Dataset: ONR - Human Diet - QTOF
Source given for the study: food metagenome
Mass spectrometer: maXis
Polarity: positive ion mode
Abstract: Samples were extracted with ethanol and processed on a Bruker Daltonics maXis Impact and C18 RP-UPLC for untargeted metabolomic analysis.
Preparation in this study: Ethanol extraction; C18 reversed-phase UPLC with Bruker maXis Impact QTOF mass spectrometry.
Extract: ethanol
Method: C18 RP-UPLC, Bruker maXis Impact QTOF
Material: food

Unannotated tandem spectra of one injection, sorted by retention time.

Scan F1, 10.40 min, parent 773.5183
No., M/Z, relative abundance
1, 184.0738, 100
2, 773.5178, 36
3, 185.0759, 7
4, 758.5654, 6

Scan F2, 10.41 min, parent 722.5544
No., M/Z, relative abundance
1, 722.5543, 100
2, 184.0741, 3
3, 539.5214, 2
4, 585.4865, 1
5, 493.3462, 1

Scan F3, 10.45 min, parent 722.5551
No., M/Z, relative abundance
1, 722.5547, 100
2, 539.5219, 23
3, 184.0748, 12
4, 538.5190, 8
5, 557.5369, 8
6, 284.2957, 5
7, 540.5263, 5
8, 285.2993, 3
9, 521.5153, 3
10, 479.3694, 3

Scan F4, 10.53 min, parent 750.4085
No., M/Z, relative abundance
1, 709.3823, 100
2, 711.3793, 49
3, 710.3865, 45
4, 184.0740, 38
5, 712.3823, 18
6, 748.5698, 11

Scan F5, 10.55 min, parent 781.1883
No., M/Z, relative abundance
1, 781.1866, 100
2, 184.0738, 40
3, 357.0687, 11
4, 355.0705, 11
5, 356.0726, 8
6, 373.0984, 5
7, 299.0626, 4
8, 285.0096, 4
9, 358.0660, 3
10, 223.0653, 3

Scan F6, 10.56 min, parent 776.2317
No., M/Z, relative abundance
1, 184.0737, 100
2, 355.0720, 67
3, 371.1004, 26
4, 299.0625, 26
5, 356.0703, 22
6, 223.0633, 21
7, 281.0510, 20
8, 359.0300, 15
9, 341.0204, 14
10, 429.0887, 13

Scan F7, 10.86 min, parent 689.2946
No., M/Z, relative abundance
1, 521.3820, 100
2, 522.3840, 35
3, 355.0749, 11
4, 433.3280, 8
5, 411.3476, 8
6, 271.1925, 6
7, 223.0628, 6
8, 293.1714, 5
9, 523.3915, 5
10, 299.0629, 5

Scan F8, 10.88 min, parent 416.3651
No., M/Z, relative abundance
1, 151.0757, 100
2, 416.3651, 25
3, 191.1071, 21
4, 150.0675, 20
5, 152.0802, 15
6, 177.0916, 7

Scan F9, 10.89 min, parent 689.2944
No., M/Z, relative abundance
1, 521.3818, 100
2, 522.3870, 28
3, 243.1607, 10
4, 265.1405, 9
5, 411.3446, 9
6, 383.3143, 7
7, 523.3831, 5
8, 184.0727, 5
9, 433.3225, 5
10, 686.4409, 4

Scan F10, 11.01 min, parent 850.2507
No., M/Z, relative abundance
1, 355.0705, 100
2, 299.0617, 35
3, 371.1025, 31
4, 356.0733, 30
5, 359.0311, 24
6, 429.0895, 23
7, 223.0647, 20
8, 341.0187, 20
9, 285.0106, 15
10, 281.0513, 14

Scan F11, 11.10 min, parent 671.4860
No., M/Z, relative abundance
1, 671.4842, 100
2, 583.4343, 9
3, 317.2115, 8
4, 273.1882, 8
5, 355.2842, 8
6, 443.2739, 8
7, 123.1171, 7
8, 669.4186, 7
9, 184.0726, 7
10, 669.3326, 7

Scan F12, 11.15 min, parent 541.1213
No., M/Z, relative abundance
1, 541.1204, 100
2, 301.0617, 5
3, 256.2638, 5
4, 282.2799, 5
5, 283.2783, 4
6, 311.2959, 3
7, 284.2943, 3
8, 147.0671, 3
9, 538.3407, 2
10, 149.0474, 2

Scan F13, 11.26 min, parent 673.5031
No., M/Z, relative abundance
1, 673.5010, 100
2, 273.1896, 28
3, 319.2236, 12
4, 383.3155, 11
5, 184.0743, 10
6, 671.4816, 8
7, 274.1953, 7
8, 586.4461, 6
9, 585.4415, 6
10, 671.5466, 6

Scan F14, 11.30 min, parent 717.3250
No., M/Z, relative abundance
1, 549.4130, 100
2, 550.4147, 37
3, 573.4882, 24
4, 574.4911, 15
5, 715.5120, 12
6, 551.4213, 8
7, 299.2211, 8
8, 461.3631, 7
9, 439.3815, 6
10, 377.2677, 5

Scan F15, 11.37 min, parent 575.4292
No., M/Z, relative abundance
1, 575.4258, 100
2, 465.3904, 15
3, 271.1905, 14
4, 409.3296, 7
5, 487.3848, 6
6, 293.1736, 6
7, 573.4091, 5
8, 466.3972, 4
9, 573.4812, 3
10, 297.2057, 3

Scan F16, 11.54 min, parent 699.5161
No., M/Z, relative abundance
1, 699.5168, 100
2, 317.2097, 15
3, 611.4720, 12
4, 319.2256, 8
5, 561.4869, 7
6, 639.5006, 7
7, 443.2756, 7
8, 293.2062, 7
9, 612.4718, 6
10, 445.3008, 6

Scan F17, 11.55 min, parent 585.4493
No., M/Z, relative abundance
1, 585.4479, 100
2, 529.3898, 3
3, 323.1462, 2
4, 128.0669, 2
5, 558.0156, 2

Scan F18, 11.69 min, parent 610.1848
No., M/Z, relative abundance
1, 355.0706, 100
2, 356.0719, 38
3, 239.0952, 37
4, 221.0849, 37
5, 285.0112, 36
6, 299.0634, 30
7, 281.0515, 25
8, 267.0008, 23
9, 149.0454, 23
10, 357.0689, 22

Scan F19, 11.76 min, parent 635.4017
No., M/Z, relative abundance
1, 577.4419, 100
2, 578.4490, 40
3, 80.9478, 25
4, 327.2502, 12
5, 579.4479, 10
6, 633.4586, 9
7, 383.3156, 7
8, 633.1583, 7
9, 633.4102, 6
10, 299.2200, 6

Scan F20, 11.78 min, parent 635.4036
No., M/Z, relative abundance
1, 577.4454, 100
2, 578.4450, 34
3, 80.9490, 32
4, 439.3795, 16
5, 633.4197, 15
6, 633.4703, 14
7, 327.2548, 10
8, 82.9469, 7
9, 633.1522, 6
10, 383.3171, 6

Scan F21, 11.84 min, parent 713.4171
No., M/Z, relative abundance
1, 577.4459, 100
2, 578.4476, 48
3, 321.2069, 13
4, 467.4076, 12
5, 573.4881, 11
6, 579.4545, 6
7, 383.3105, 6
8, 711.4211, 6
9, 489.3904, 5
10, 162.9982, 5

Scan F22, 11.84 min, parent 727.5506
No., M/Z, relative abundance
1, 685.4363, 100
2, 686.4399, 44
3, 687.4453, 11
4, 727.5486, 4

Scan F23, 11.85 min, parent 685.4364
No., M/Z, relative abundance
1, 685.4365, 100

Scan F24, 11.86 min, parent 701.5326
No., M/Z, relative abundance
1, 701.5301, 100
2, 319.2246, 23
3, 383.3185, 9
4, 445.2901, 7
5, 613.4877, 7
6, 563.4637, 6
7, 577.4483, 6
8, 615.4941, 6
9, 321.2367, 6
10, 109.1035, 5

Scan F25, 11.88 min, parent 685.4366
No., M/Z, relative abundance
1, 685.4363, 100

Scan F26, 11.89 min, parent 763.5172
No., M/Z, relative abundance
1, 101.0711, 100
2, 623.5007, 41
3, 624.5122, 16
4, 629.4704, 7
5, 625.5178, 4
6, 563.4617, 4

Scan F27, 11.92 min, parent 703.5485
No., M/Z, relative abundance
1, 703.5447, 100
2, 701.5298, 86
3, 319.2241, 17
4, 293.2082, 9
5, 615.4988, 8
6, 409.3300, 7
7, 613.4804, 7
8, 614.4834, 7
9, 321.2361, 6
10, 421.2905, 6

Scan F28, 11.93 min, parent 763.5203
No., M/Z, relative abundance
1, 623.5029, 100
2, 624.5056, 37
3, 101.0698, 32
4, 603.4618, 10
5, 629.4809, 9
6, 625.5081, 7
7, 719.4699, 7
8, 327.2582, 5
9, 184.0709, 5

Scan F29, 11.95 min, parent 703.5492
No., M/Z, relative abundance
1, 703.5494, 100
2, 701.5331, 90
3, 319.2263, 13
4, 293.2079, 11
5, 409.3307, 8
6, 321.2414, 7
7, 615.4991, 7
8, 320.2287, 5
9, 291.1976, 5
10, 613.5011, 5

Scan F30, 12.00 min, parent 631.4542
No., M/Z, relative abundance
1, 563.4648, 100
2, 564.4653, 26
3, 629.4774, 23
4, 565.4731, 7
5, 629.5508, 7
6, 90.9759, 6
7, 327.2556, 6
8, 631.4460, 5
9, 285.2423, 4
10, 221.0808, 4

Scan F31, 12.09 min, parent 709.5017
No., M/Z, relative abundance
1, 641.5121, 100
2, 642.5137, 51
3, 643.5217, 14
4, 707.1699, 11
5, 706.5362, 9
6, 707.4629, 8
7, 237.1123, 7
8, 709.4971, 7
9, 649.5099, 7
10, 164.0824, 5

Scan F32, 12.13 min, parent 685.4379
No., M/Z, relative abundance
1, 685.4367, 100
2, 615.4957, 86
3, 616.4981, 38
4, 617.4945, 5
5, 90.9768, 4
6, 615.4406, 4

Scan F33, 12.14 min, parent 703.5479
No., M/Z, relative abundance
1, 703.5500, 100
2, 701.5367, 30
3, 321.2468, 11
4, 475.3431, 10
5, 641.5154, 8
6, 447.3077, 6
7, 503.3611, 5
8, 319.2285, 5
9, 587.4649, 5
10, 642.5151, 4

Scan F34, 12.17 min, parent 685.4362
No., M/Z, relative abundance
1, 685.4363, 100
2, 615.4973, 26
3, 616.4984, 16
4, 617.5061, 7
5, 223.0877, 4

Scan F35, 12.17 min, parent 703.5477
No., M/Z, relative abundance
1, 703.5495, 100
2, 293.2096, 17
3, 447.3075, 11
4, 641.5114, 10
5, 321.2412, 10
6, 701.5316, 9
7, 587.4585, 6
8, 642.5132, 5
9, 294.2133, 5
10, 615.5030, 4

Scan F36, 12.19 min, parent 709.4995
No., M/Z, relative abundance
1, 641.5110, 100
2, 642.5178, 32
3, 706.5600, 13
4, 643.5222, 10
5, 707.5649, 5
6, 705.5545, 4

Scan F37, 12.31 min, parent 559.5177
No., M/Z, relative abundance
1, 559.5153, 100
2, 181.0818, 6

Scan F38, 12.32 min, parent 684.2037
No., M/Z, relative abundance
1, 359.0293, 100
2, 355.0698, 85
3, 341.0182, 84
4, 429.0887, 73
5, 221.0848, 57
6, 239.0955, 52
7, 430.0916, 37
8, 225.0431, 35
9, 342.0198, 33
10, 299.0626, 32

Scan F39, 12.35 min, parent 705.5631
No., M/Z, relative abundance
1, 705.5618, 100
2, 703.5477, 87
3, 447.3095, 7
4, 321.2433, 7
5, 383.3138, 6
6, 449.3216, 6
7, 323.2573, 5
8, 577.4774, 5
9, 615.4911, 5
10, 384.3221, 4

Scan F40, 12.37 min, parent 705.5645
No., M/Z, relative abundance
1, 705.5646, 100
2, 703.5492, 99
3, 321.2411, 19
4, 383.3154, 11
5, 615.4945, 10
6, 447.3094, 10
7, 616.5044, 5
8, 448.3139, 5
9, 322.2433, 5
10, 421.2988, 4

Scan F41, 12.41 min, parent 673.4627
No., M/Z, relative abundance
1, 605.4753, 100
2, 603.4962, 38
3, 606.4809, 32
4, 604.4974, 14
5, 327.2531, 14
6, 264.2730, 12
7, 607.4849, 10
8, 355.2878, 7
9, 468.4099, 5
10, 490.3976, 5

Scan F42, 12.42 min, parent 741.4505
No., M/Z, relative abundance
1, 605.4769, 100
2, 606.4786, 45
3, 603.4915, 18
4, 599.5078, 17
5, 607.4800, 15
6, 600.5093, 12
7, 604.4900, 10
8, 327.2529, 10
9, 467.4107, 8
10, 411.3441, 7

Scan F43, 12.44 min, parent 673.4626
No., M/Z, relative abundance
1, 605.4763, 100
2, 606.4763, 44
3, 603.4919, 30
4, 604.4970, 11
5, 607.4864, 10
6, 433.3282, 8
7, 264.2664, 8
8, 282.2777, 6
9, 489.3936, 6
10, 349.2318, 6

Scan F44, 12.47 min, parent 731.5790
No., M/Z, relative abundance
1, 731.5799, 100
2, 729.5690, 85
3, 321.2377, 11
4, 687.4355, 11
5, 663.5148, 9
6, 605.4771, 9
7, 641.5174, 7
8, 319.2267, 6
9, 593.5134, 5
10, 409.3401, 5

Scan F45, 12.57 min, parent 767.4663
No., M/Z, relative abundance
1, 631.4926, 100
2, 632.4956, 29
3, 623.5032, 15
4, 633.4863, 9
5, 625.5280, 7
6, 521.4590, 7
7, 327.2528, 6
8, 765.5366, 5

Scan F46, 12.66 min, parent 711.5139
No., M/Z, relative abundance
1, 643.5289, 100
2, 644.5340, 33
3, 645.5425, 10

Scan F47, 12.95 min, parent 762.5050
No., M/Z, relative abundance
1, 621.4862, 100
2, 164.0085, 91
3, 762.5015, 62
4, 622.4859, 53
5, 719.4630, 38
6, 120.9665, 27
7, 623.4999, 24
8, 599.4980, 24
9, 720.4711, 20
10, 600.5054, 14

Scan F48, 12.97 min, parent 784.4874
No., M/Z, relative abundance
1, 784.4883, 100
2, 645.4980, 17
3, 528.2480, 14
4, 164.0094, 14
5, 619.4911, 9
6, 167.9797, 9
7, 184.0728, 9
8, 646.4946, 8
9, 743.4562, 7
10, 623.5040, 6

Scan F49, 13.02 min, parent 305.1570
No., M/Z, relative abundance
1, 305.1564, 100
2, 303.1429, 17
3, 167.9937, 10
4, 303.3085, 8
5, 191.1077, 5

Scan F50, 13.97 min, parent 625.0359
No., M/Z, relative abundance
1, 622.0287, 100
2, 623.0318, 18
3, 540.0056, 11

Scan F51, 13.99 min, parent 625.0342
No., M/Z, relative abundance
1, 622.0286, 100
2, 623.0319, 17
3, 540.0063, 12
4, 477.9905, 4
